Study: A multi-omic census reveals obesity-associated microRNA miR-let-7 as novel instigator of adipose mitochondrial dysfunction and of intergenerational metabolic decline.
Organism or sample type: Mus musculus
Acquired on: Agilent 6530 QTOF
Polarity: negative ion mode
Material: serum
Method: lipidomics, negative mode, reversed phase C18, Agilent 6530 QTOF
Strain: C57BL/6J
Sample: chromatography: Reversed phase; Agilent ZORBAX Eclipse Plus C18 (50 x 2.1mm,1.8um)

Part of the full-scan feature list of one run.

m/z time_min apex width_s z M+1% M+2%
740.366 1.86 7.7e3 8 - - -
508.339 1.86 5.1e3 7 1 35 -
558.332 1.86 3.6e3 9 1 40 42
582.377 1.87 3.7e5 8 1 31 7
664.380 1.87 2.4e4 8 1 38 10
413.290 1.87 9.9e3 7 1 29 -
1105.741 1.87 9.6e3 5 1 63 26
746.383 1.87 6.1e3 10 1 39 12
251.201 1.91 8.2e3 7 1 22 -
499.171 1.97 4.3e3 60 - - -
480.308 1.98 2.2e4 7 1 27 7
562.312 2.00 3.7e3 7 1 35 -
608.391 2.07 8.7e3 8 1 36 -
391.207 2.12 9.0e3 6 - - -
473.211 2.12 4.5e3 7 1 28 43
227.201 2.12 1.7e5 6 1 17 2
309.204 2.12 2.9e4 6 1 20 -
980.017 2.26 2.8e5 7 1 20 -
359.219 2.30 1.2e4 9 1 23 -
982.022 2.30 1.1e4 9 - - -
248.960 2.30 6.2e3 30 - - -
277.217 2.31 8.3e4 9 1 19 -
119.036 2.33 1.5e5 125 - - -
301.216 2.36 8.9e3 8 1 29 8
596.392 2.38 4.6e3 10 1 48 -
575.212 2.43 5.3e3 7 1 31 -
657.215 2.43 4.3e3 8 1 32 -
335.220 2.44 1.8e5 6 1 20 3
417.223 2.44 5.7e4 6 1 21 5
493.209 2.44 7.7e3 7 - - -
581.229 2.44 6.1e3 8 1 30 -
365.231 2.44 4.8e3 7 1 24 -
687.411 2.44 4.5e3 5 1 34 18
253.218 2.45 1.2e6 6 1 18 -
529.423 2.45 1.9e4 6 1 41 11
499.225 2.45 1.8e4 7 1 27 7
611.426 2.45 1.7e4 5 1 41 10
411.206 2.45 1.0e4 6 1 25 -
693.428 2.45 8.6e3 5 1 40 12
389.192 2.45 6.1e3 7 1 27 -
